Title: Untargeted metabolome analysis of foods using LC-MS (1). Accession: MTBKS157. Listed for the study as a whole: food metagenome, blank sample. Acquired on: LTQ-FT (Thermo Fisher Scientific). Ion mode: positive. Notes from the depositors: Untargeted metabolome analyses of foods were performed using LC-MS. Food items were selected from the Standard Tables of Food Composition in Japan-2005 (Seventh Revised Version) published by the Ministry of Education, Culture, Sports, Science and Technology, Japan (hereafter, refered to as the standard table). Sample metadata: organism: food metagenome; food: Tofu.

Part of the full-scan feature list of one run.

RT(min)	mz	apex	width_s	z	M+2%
74.03	945.483	5.9e4	31	1	21
74.03	779.460	3.7e4	24	1	-
74.03	952.464	2.5e4	16	-	-
74.03	922.463	2.3e4	16	-	-
74.03	964.817	2.1e4	26	-	-
74.03	939.496	2.0e4	26	-	-
74.03	1127.624	1.9e4	15	-	-
74.07	949.959	3.1e4	26	-	-
74.13	1024.417	2.0e4	36	-	-
74.22	313.237	6.3e4	22	1	-
74.29	1009.499	1.4e5	21	1	22
74.32	1013.522	2.0e4	15	1	-
74.36	957.508	2.5e4	36	1	-
74.39	893.488	2.5e4	25	1	-
74.39	808.575	2.2e4	181	-	-
74.39	965.508	1.9e4	18	1	-
74.43	864.561	5.3e4	77	1	19
74.69	993.506	4.5e4	22	1	17
74.69	971.306	4.4e4	16	1	-
74.69	525.751	3.7e4	20	2	-
74.69	825.464	2.7e4	18	1	-
74.85	1125.549	2.0e4	18	1	-
75.07	717.515	2.2e4	61	1	11
75.07	1001.532	2.2e4	19	1	-
75.16	635.415	5.3e4	18	1	-
75.19	617.404	2.8e4	23	1	-
75.36	910.517	4.9e4	25	1	-
75.40	912.450	2.4e4	19	-	-
75.43	725.427	7.9e4	21	1	13
75.43	585.415	6.7e4	19	1	-
75.43	920.450	3.8e4	21	2	-
75.43	1111.573	2.9e4	21	1	-
75.43	423.362	2.8e4	23	1	-
75.43	626.441	2.8e4	21	1	-
75.43	912.967	2.6e4	19	-	-
75.43	931.442	2.3e4	31	1	-
75.43	893.782	2.2e4	21	-	-
75.43	1348.257	2.0e4	17	2	-
75.43	893.170	1.8e4	19	-	-
75.47	1339.734	6.1e4	10	2	-
